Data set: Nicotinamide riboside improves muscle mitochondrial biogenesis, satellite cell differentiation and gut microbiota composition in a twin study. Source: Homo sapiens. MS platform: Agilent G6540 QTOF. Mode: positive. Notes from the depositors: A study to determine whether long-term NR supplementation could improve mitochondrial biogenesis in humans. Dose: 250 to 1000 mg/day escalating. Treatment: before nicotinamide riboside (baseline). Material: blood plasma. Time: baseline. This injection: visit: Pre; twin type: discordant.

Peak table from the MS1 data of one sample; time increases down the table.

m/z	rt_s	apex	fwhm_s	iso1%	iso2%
156.103	145	6.4e2	4	-	-
256.262	145	4.3e2	7	-	-
388.256	145	5.4e2	10	-	-
115.086	145	4.5e2	4	-	-
538.539	145	4.2e2	10	-	-
195.123	146	2.1e3	36	-	-
336.314	146	1.0e3	34	-	-
391.343	146	7.5e2	21	-	-
226.181	146	7.2e2	7	-	-
213.196	147	6.2e2	9	-	-
422.349	147	5.2e2	32	-	-
150.128	147	5.1e2	4	-	-
377.146	147	4.8e2	7	-	-
347.317	147	4.1e2	4	-	-
185.164	147	3.9e2	6	-	-
524.292	148	4.0e2	3	-	-
410.346	149	5.6e2	9	-	-
601.471	149	4.7e2	31	-	-
312.155	149	4.2e2	2	-	-
407.334	149	3.9e2	5	-	-
178.159	149	3.8e2	12	-	-
62.929	149	3.7e2	15	-	-
425.367	149	9.0e2	20	-	-
309.298	149	5.3e2	52	-	-
319.284	149	4.8e2	32	-	-
498.403	149	3.9e2	25	-	-
199.129	150	1.1e3	5	-	-
285.299	150	7.7e2	20	-	-
538.535	150	4.6e2	5	-	-
200.165	150	4.2e2	7	-	-
352.321	150	3.9e2	6	-	-
234.097	150	3.7e2	4	-	-
365.346	150	5.0e2	7	-	-
466.322	150	4.4e2	5	-	-
92.933	150	4.1e2	8	-	-
448.306	150	3.9e2	7	-	-
223.217	151	4.8e2	8	-	-
313.329	151	4.0e2	9	-	-
213.143	151	3.8e2	7	-	-
181.133	152	7.7e2	12	-	-
172.098	152	4.1e2	9	-	-
227.174	152	1.5e3	21	-	-
158.117	152	9.5e2	6	-	-
406.334	152	3.8e2	4	-	-
260.150	153	1.8e3	4	-	-
364.307	153	5.9e2	7	-	-
538.539	153	4.2e2	21	-	-
528.429	153	3.9e2	6	-	-
206.190	153	3.8e2	6	-	-
153.102	153	3.7e2	6	-	-
707.491	154	8.8e2	31	-	-
688.519	154	5.6e2	29	-	-
168.120	154	5.4e2	4	-	-
408.330	154	5.0e2	5	-	-
760.581	154	4.9e2	43	-	-
428.385	155	6.2e2	13	-	-
158.069	155	6.2e2	9	-	-
330.097	155	5.7e2	10	-	-
347.315	155	4.8e2	44	-	-
382.378	155	1.3e3	6	-	-
114.128	155	1.0e3	5	-	-
359.126	155	7.6e2	8	-	-
266.172	155	6.7e2	6	-	-
172.133	155	6.6e2	7	-	-
243.206	155	5.8e2	8	-	-
312.159	155	4.9e2	4	-	-
364.140	155	4.1e2	12	-	-
64.016	156	2.1e3	24	-	-
259.013	156	1.2e3	4	-	-
469.393	156	9.4e2	26	-	-
557.445	156	9.0e2	25	-	-
243.285	156	6.1e2	5	-	-
316.322	156	5.9e2	20	-	-
410.345	156	4.8e2	5	-	-
256.176	156	4.7e2	7	-	-
123.055	156	4.0e2	8	-	-
127.086	156	3.8e2	12	-	-
171.150	156	6.9e2	6	-	-
105.042	156	4.5e2	13	-	-
453.345	156	4.0e2	9	-	-
383.394	156	3.9e2	5	-	-
243.136	157	6.4e2	10	-	-
214.181	157	4.5e2	10	-	-
145.076	157	4.4e2	8	-	-
213.142	158	4.5e2	10	-	-
262.252	158	4.4e2	9	-	-
372.272	158	3.9e2	6	-	-
174.997	158	5.6e2	6	-	-
210.159	158	5.3e2	23	-	-
759.570	158	5.2e2	16	-	-
178.159	159	4.8e2	7	-	-
398.375	159	4.5e2	7	-	-
156.114	159	4.5e2	6	-	-
170.129	159	4.1e2	8	-	-
316.318	159	4.1e2	12	-	-
133.077	159	3.9e2	4	-	-
231.085	160	7.9e2	6	-	-
199.129	160	7.3e2	23	-	-
226.127	160	5.1e2	4	-	-
234.099	160	4.1e2	5	-	-
209.102	160	1.2e3	5	-	-
541.447	160	5.0e2	9	-	-
356.076	160	4.4e2	13	-	-
147.984	160	3.7e2	9	-	-
615.487	161	6.5e2	13	-	-
385.351	161	4.6e2	12	-	-
436.186	161	4.5e2	4	-	-
806.567	161	3.9e2	12	-	-
299.139	161	2.0e3	5	31	-
386.124	161	6.0e2	17	-	-
131.162	161	4.6e2	18	-	-
272.234	162	6.3e2	12	-	-
702.539	162	4.3e2	9	-	-
229.198	163	5.9e2	41	-	-
527.435	163	1.3e3	66	-	-
172.099	163	5.0e2	12	-	-
196.145	163	4.9e2	5	-	-
203.063	164	7.2e2	8	-	-
381.341	164	6.2e2	20	-	-
171.149	164	4.6e2	24	-	-
280.238	164	4.5e2	6	-	-
322.288	164	4.2e2	4	-	-
285.296	164	6.5e2	7	-	-
428.381	164	5.2e2	7	-	-
155.117	164	4.2e2	17	-	-
660.373	165	5.8e2	5	-	-
195.186	165	5.7e2	15	-	-
378.329	165	5.1e2	8	-	-
192.103	165	4.6e2	6	-	-
114.091	165	4.5e2	17	-	-
682.355	165	4.2e2	7	-	-
422.344	165	4.1e2	4	-	-
289.293	165	3.8e2	3	-	-
244.193	166	1.2e3	7	-	-
226.179	166	9.0e2	7	-	-
274.017	166	7.0e2	10	-	-
256.174	166	5.7e2	7	-	-
251.154	166	5.0e2	8	-	-
208.169	166	4.4e2	6	-	-
484.409	166	4.1e2	7	-	-
237.233	166	6.7e2	14	-	-
157.169	166	4.9e2	9	-	-
224.128	167	8.3e2	2	-	-
242.223	167	7.4e2	24	-	-
490.208	167	9.3e2	7	-	-
512.188	167	5.6e2	2	-	-
300.201	167	4.6e2	13	-	-
312.156	167	4.4e2	8	-	-
644.493	168	7.3e2	34	33	-
351.328	168	7.2e2	11	-	-
142.097	168	4.9e2	24	-	-
398.373	168	4.4e2	8	-	-
318.190	169	8.9e2	5	-	-
262.252	169	6.2e2	8	-	-
391.284	169	6.1e2	20	-	-
316.322	169	5.6e2	17	-	-
334.304	169	5.0e2	9	-	-
675.676	169	5.0e2	27	-	-
396.360	169	4.9e2	3	-	-
164.128	169	1.6e3	4	-	-
282.278	169	7.3e2	16	-	-
454.374	169	5.8e2	11	-	-
410.348	169	4.3e2	12	-	-
122.054	170	1.1e3	13	-	-
158.964	170	6.1e2	15	-	-
92.933	170	5.2e2	12	-	-
909.545	171	1.3e3	6	50	-
409.372	171	9.0e2	34	-	-
628.495	171	5.8e2	4	-	-
931.526	171	5.2e2	5	57	-
887.565	171	5.1e2	5	-	-
601.474	171	4.8e2	21	-	-
907.525	171	3.8e2	4	-	-
167.074	171	1.3e3	4	-	-
312.326	171	1.1e3	62	-	-
212.145	171	1.1e3	13	-	-
378.325	171	7.3e2	9	-	-
144.102	171	6.9e2	4	-	-
226.184	171	5.9e2	4	-	-
625.520	171	4.9e2	8	-	-
160.108	172	5.8e2	4	-	-
710.207	172	4.3e2	52	-	-
364.302	172	4.3e2	3	-	-
782.565	172	4.1e2	7	-	-
440.384	172	3.7e2	4	-	-
174.124	172	3.7e2	10	-	-
406.326	172	4.6e2	4	-	-
422.351	172	4.5e2	4	-	-
746.558	172	3.7e2	19	-	-
537.535	173	1.1e3	87	39	-
923.014	173	6.6e2	30	-	-
111.091	173	5.0e2	20	-	-
395.358	174	1.8e3	5	30	-
333.300	174	8.6e2	9	-	-
142.099	174	4.3e2	5	-	-
181.132	174	7.1e2	5	-	-
272.233	174	4.9e2	7	-	-
364.144	174	3.9e2	6	-	-
659.514	175	3.9e2	2	-	-
168.122	175	8.0e2	4	-	-
416.192	175	5.7e2	6	-	-
195.147	175	5.4e2	19	-	-
224.127	175	4.6e2	2	-	-
312.161	175	3.8e2	9	-	-
469.394	176	8.8e2	31	-	-
213.196	176	6.4e2	10	-	-
172.133	176	6.4e2	7	-	-
665.462	176	5.8e2	5	-	-
126.110	176	4.5e2	7	-	-
372.274	177	5.5e2	20	-	-
680.514	177	4.8e2	3	-	-
527.434	177	1.3e3	27	-	-
322.286	177	6.7e2	29	-	-
881.515	177	6.0e2	6	65	-
599.503	178	9.7e2	5	-	-
166.087	178	5.4e2	10	-	-
272.231	178	5.3e2	6	-	-
702.535	178	5.3e2	34	-	-
250.179	178	4.9e2	18	-	-
538.536	178	4.6e2	14	-	-
115.086	178	4.3e2	16	-	-
365.343	178	4.9e2	16	-	-
289.293	178	4.9e2	11	-	-
155.118	178	4.5e2	12	-	-
198.160	178	4.2e2	5	-	-
358.094	179	7.1e2	20	-	-
286.139	179	5.9e2	7	-	-
615.489	180	8.4e2	16	-	-
285.299	180	7.1e2	29	-	-
251.156	180	5.9e2	9	-	-
337.141	180	5.4e2	4	-	-
174.126	180	5.1e2	12	-	-
162.013	180	6.6e2	4	-	-
156.113	180	4.7e2	27	-	-
214.184	180	4.4e2	9	-	-
364.141	180	3.7e2	7	-	-
139.050	181	5.4e2	15	-	-
585.477	181	4.8e2	18	-	-
257.222	181	4.5e2	19	-	-
122.081	182	1.4e3	26	-	-
231.170	182	7.8e2	5	-	-
557.444	182	4.7e2	4	-	-
265.116	182	4.4e2	6	-	-
167.153	182	3.9e2	12	-	-
378.328	183	6.6e2	6	-	-
243.206	183	5.0e2	4	-	-
300.201	183	4.8e2	16	-	-
379.319	183	4.3e2	6	-	-
124.038	183	4.1e2	4	-	-
429.337	183	3.8e2	9	-	-
377.326	183	1.3e3	34	-	-
181.133	183	8.3e2	6	-	-
628.499	183	6.8e2	25	-	-
340.351	183	3.9e2	5	-	-
162.127	184	6.9e2	23	-	-
210.158	184	5.9e2	5	-	-
272.234	184	5.8e2	13	-	-
187.056	184	4.9e2	5	-	-
334.139	184	3.9e2	5	-	-
659.512	184	3.7e2	13	-	-
380.337	185	2.1e3	111	-	-
244.192	185	1.4e3	26	-	-
363.310	185	6.9e2	18	-	-
440.382	185	4.7e2	14	-	-
199.180	185	4.3e2	21	-	-
180.102	185	4.0e2	4	-	-
312.157	185	3.8e2	12	-	-
243.288	185	1.4e3	6	-	-
150.112	185	1.0e3	5	-	-
316.318	185	6.6e2	8	-	-
142.096	185	3.7e2	10	-	-
195.184	186	5.8e2	23	-	-
309.297	186	5.6e2	28	-	-
80.948	186	5.3e2	2	-	-
364.342	186	1.7e3	108	-	-
114.054	186	7.6e2	7	-	-
290.287	186	7.1e2	3	-	-
251.153	186	6.9e2	9	-	-
119.089	186	5.9e2	4	-	-
251.183	186	4.5e2	15	-	-
283.174	186	4.1e2	12	-	-
147.984	186	4.0e2	14	-	-
391.342	187	6.6e2	22	-	-
199.128	187	5.5e2	16	-	-
354.340	187	4.9e2	24	-	-
222.113	187	4.7e2	10	-	-
386.125	188	7.4e2	7	-	-
557.448	188	6.7e2	13	-	-
158.067	188	6.6e2	8	-	-
541.450	188	6.0e2	20	-	-
381.339	188	6.0e2	24	-	-
325.200	188	4.1e2	8	-	-
86.908	188	1.9e3	4	-	-
125.938	188	9.1e2	4	-	-
158.964	188	5.8e2	20	-	-
213.143	188	5.6e2	6	-	-
127.934	188	4.7e2	4	-	-
472.369	188	4.2e2	4	-	-
227.155	189	5.8e2	3	-	-
282.282	189	4.6e2	8	-	-
365.347	189	3.9e2	9	-	-
585.481	189	3.7e2	8	-	-
513.420	189	7.4e2	12	-	-
565.561	189	4.3e2	7	-	-
266.222	190	7.8e2	17	-	-
453.397	190	7.3e2	10	-	-
398.372	190	4.5e2	12	-	-
152.099	190	4.0e2	8	-	-
193.144	190	3.9e2	6	-	-
319.285	190	3.7e2	15	-	-
600.468	191	1.2e3	27	41	-
425.367	191	8.0e2	18	-	-
237.234	191	5.4e2	28	-	-
334.306	191	4.2e2	7	-	-
194.118	191	2.0e3	110	-	-
311.314	191	1.0e3	21	-	-
497.423	191	5.9e2	11	-	-
226.107	193	7.2e2	4	-	-
421.148	193	6.6e2	4	-	-
575.498	193	3.9e2	6	-	-
208.131	193	3.7e2	15	-	-
212.143	194	9.1e2	23	-	-
60.080	194	9.1e2	4	-	-
407.237	194	7.5e2	3	-	-
416.192	194	6.9e2	5	-	-
210.160	194	5.3e2	5	-	-
281.089	195	8.1e2	3	-	-
672.526	195	5.3e2	7	-	-
262.254	195	4.4e2	3	-	-
274.873	196	1.1e3	2	-	-
190.912	196	1.1e3	2	-	-
679.511	196	5.4e2	13	-	-
114.091	196	4.4e2	21	-	-
701.407	196	1.2e3	5	38	-
189.052	196	9.3e2	6	-	-
466.293	196	6.5e2	9	-	-
610.716	196	5.9e2	2	-	-
289.292	196	3.8e2	6	-	-
376.297	197	8.7e2	4	-	-
200.129	197	5.3e2	4	-	-
156.042	197	1.7e3	7	-	-
183.005	197	1.2e3	4	-	-
385.269	197	9.5e2	4	-	-
422.302	197	7.4e2	9	-	-
316.322	197	5.6e2	9	-	-
1130.455	198	2.1e3	7	-	-
1298.378	198	1.4e3	6	-	-
1050.489	198	1.2e3	7	-	-
1133.461	198	7.5e2	6	-	-
630.688	198	6.3e2	7	-	-
920.556	198	4.3e2	4	-	-
1214.414	199	1.7e3	7	57	-
1382.334	199	1.3e3	6	59	-
1174.433	199	1.2e3	6	-	-
233.077	199	7.7e2	2	-	-
372.258	199	5.9e2	7	-	-
603.518	199	4.8e2	6	-	-
1596.235	199	3.9e2	5	-	-
1300.374	199	2.0e3	6	47	51
628.686	199	1.9e3	5	-	-
1468.296	199	1.5e3	6	58	-
445.290	199	1.1e3	7	-	-
1510.275	199	9.3e2	6	-	-
1089.470	199	8.5e2	5	108	54
1005.506	199	8.1e2	4	-	-
1341.358	199	6.7e2	6	-	-
1344.351	199	5.2e2	4	-	-
1172.433	199	4.7e2	6	-	-
1555.257	199	4.5e2	5	74	-
1426.814	199	4.0e2	4	-	-
490.321	199	3.8e2	7	-	-
1384.336	200	2.0e3	6	37	61
1552.259	200	1.3e3	6	60	68
547.359	200	1.3e3	9	-	-
1466.298	200	1.2e3	6	61	-
1131.455	200	1.2e3	6	-	-
1005.519	200	1.1e3	4	-	-
376.805	200	1.0e3	7	-	-
577.368	200	9.9e2	5	-	-
533.343	200	9.2e2	5	28	-
546.727	200	8.9e2	7	-	-
1258.390	200	8.7e2	5	111	-
1257.395	200	6.7e2	5	-	-
921.553	200	5.0e2	5	-	-
210.881	200	4.5e2	5	-	-
1218.413	200	1.4e3	7	20	38
591.385	200	1.1e3	9	-	-
798.609	200	1.1e3	7	-	-
879.574	200	1.0e3	6	-	-
543.732	200	6.0e2	6	-	-
1176.434	200	4.4e2	5	-	-
1216.923	200	4.1e2	4	-	-
371.254	201	1.5e3	10	-	-
635.409	201	9.5e2	9	-	-
401.265	201	9.4e2	9	42	-
294.842	201	8.3e2	4	-	-
1342.360	201	7.9e2	6	96	-
1426.322	201	6.0e2	9	87	85
1004.509	201	5.6e2	5	-	-
881.572	201	5.2e2	7	-	-
